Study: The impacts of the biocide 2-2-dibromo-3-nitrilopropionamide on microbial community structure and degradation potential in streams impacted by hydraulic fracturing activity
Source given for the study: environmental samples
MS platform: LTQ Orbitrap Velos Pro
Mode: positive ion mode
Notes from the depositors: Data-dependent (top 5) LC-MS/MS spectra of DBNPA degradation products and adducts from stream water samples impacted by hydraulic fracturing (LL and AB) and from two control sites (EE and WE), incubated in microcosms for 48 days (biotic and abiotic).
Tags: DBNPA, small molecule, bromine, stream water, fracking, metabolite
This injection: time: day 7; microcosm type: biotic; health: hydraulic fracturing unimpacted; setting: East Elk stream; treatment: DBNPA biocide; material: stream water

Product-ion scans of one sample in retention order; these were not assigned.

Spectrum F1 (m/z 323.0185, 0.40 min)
251.0340 18
295.0238 24
304.0241 100
305.0276 25
323.0187 22

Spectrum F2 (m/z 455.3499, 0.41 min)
209.1650 23
210.1682 24
226.1914 7
227.1949 7
336.2283 8
337.2316 21
338.2343 6
418.3258 6
436.3364 100
437.3392 44

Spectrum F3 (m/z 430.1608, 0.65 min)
208.9532 8
318.9219 17
320.9192 43
341.0184 9
342.0182 40
360.0274 11
368.0765 12
385.1030 100
385.2436 8
413.0765 21

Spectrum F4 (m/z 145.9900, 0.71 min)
89.9635 7
99.9843 8
117.9586 9
117.9950 100
118.0187 15
120.0236 9
128.1184 9
129.0235 10
129.1023 72
136.0056 9

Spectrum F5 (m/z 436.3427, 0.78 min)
209.1649 24
210.1489 18
210.1682 9
211.1522 6
226.1914 53
227.1949 19
336.2282 100
337.2316 68
417.3224 30
418.3258 32

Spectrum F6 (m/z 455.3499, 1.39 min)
209.1649 24
210.1682 26
226.1914 7
227.1949 7
336.2281 8
337.2314 22
338.2345 7
418.3257 6
436.3364 100
437.3391 62

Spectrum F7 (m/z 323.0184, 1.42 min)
251.0339 16
295.0238 23
304.0241 100
305.0276 27
323.0187 20

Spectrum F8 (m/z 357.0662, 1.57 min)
266.9992 25
267.9985 12
268.9956 100
285.0097 16
286.0097 10
287.0061 60
311.8920 27
322.0344 18
329.9026 21
341.0352 11

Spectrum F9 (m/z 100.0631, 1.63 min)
57.9253 5
65.0829 5
65.8827 4
72.0682 100
85.9559 5
92.8586 4
95.1087 6

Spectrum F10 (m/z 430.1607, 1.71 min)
208.9533 12
318.9224 28
320.9191 52
341.0173 14
342.0179 44
360.0287 15
368.0757 14
385.1029 100
385.2434 7
413.0769 31

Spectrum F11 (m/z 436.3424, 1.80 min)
209.1649 25
210.1489 18
210.1682 8
211.1522 5
226.1915 52
227.1948 15
336.2281 100
337.2316 59
417.3224 33
418.3259 28

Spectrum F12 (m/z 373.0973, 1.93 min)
337.2121 21
355.2228 100
357.0667 48

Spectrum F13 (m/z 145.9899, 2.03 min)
99.9843 8
117.9587 10
117.9950 100
118.0190 22
120.0238 18
128.0453 7
128.1181 7
129.0237 11
129.1023 84
136.0055 10

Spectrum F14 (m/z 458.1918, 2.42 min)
120.0240 12
350.0653 48
385.1029 15
396.0163 8
413.0744 14
413.1344 100
414.0277 13
439.3452 48
440.0065 32
440.1249 36

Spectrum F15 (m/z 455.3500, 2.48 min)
209.1649 26
210.1682 27
226.1915 8
227.1947 8
336.2281 8
337.2316 22
338.2344 8
418.3260 6
436.3365 100
437.3393 71

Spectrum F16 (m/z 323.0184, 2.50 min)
251.0339 15
295.0237 19
304.0241 100
305.0275 28
323.0186 17

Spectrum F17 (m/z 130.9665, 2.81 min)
112.9559 100
120.0236 15
130.9665 55

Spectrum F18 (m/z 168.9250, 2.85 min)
120.0236 100
123.0805 7
123.1168 6
127.0390 7
129.0532 6
150.9144 9
151.0140 7
151.0753 9
151.1118 6
168.9250 96

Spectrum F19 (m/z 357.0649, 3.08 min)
120.0237 14
266.9993 46
267.9988 55
268.9957 100
270.9748 8
285.0098 28
286.0095 33
287.0062 59
322.0347 7
341.0353 10

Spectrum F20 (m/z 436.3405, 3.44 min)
209.1650 25
210.1490 16
210.1683 6
226.1915 49
227.1949 13
335.2441 5
336.2282 100
337.2318 42
417.3226 34
418.3260 21

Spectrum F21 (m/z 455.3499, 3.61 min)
209.1649 20
210.1488 5
210.1683 20
226.1914 7
227.1948 6
336.2281 7
337.2315 20
418.3257 6
436.3362 100
437.3392 27

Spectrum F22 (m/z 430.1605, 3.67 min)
120.0236 5
318.9220 5
320.9193 15
341.0184 4
342.0182 20
360.0279 4
368.0766 12
385.1031 100
385.2428 5
413.0767 11

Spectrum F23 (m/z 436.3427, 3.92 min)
209.1649 26
210.1489 18
210.1682 9
211.1522 6
226.1915 54
227.1948 20
336.2281 100
337.2316 70
417.3224 32
418.3258 32

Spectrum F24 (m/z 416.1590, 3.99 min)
112.9430 5
124.1294 4
147.0174 5
253.8649 5
318.8960 100
336.9067 77
371.0821 6
371.2285 11
371.3146 12
398.8638 11

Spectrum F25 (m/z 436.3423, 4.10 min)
209.1653 19
210.1682 19
226.1912 28
227.1948 59
228.1992 13
336.2278 12
337.2318 80
338.2346 100
392.2876 32
419.3290 52

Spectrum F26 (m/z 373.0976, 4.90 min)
275.0045 6
337.2122 20
354.9165 5
354.9716 4
355.2228 94
357.0669 100

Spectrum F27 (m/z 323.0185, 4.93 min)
251.0340 18
295.0239 24
304.0242 100
305.0277 27
323.0188 22

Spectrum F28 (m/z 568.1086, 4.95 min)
469.0190 73
470.0229 9
487.0300 100
488.0333 19
498.0610 5
505.0400 45
506.0434 12

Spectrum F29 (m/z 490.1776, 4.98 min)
304.0239 5
444.0907 10
445.0480 5
445.0951 100
453.9354 5
463.0534 5
472.0916 12
472.1156 8
473.0970 50

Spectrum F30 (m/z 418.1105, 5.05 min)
209.1649 27
335.2439 35
336.2486 16
368.0768 31
372.9270 11
372.9832 16
373.0734 17
399.9739 31
400.0816 26
401.0765 100
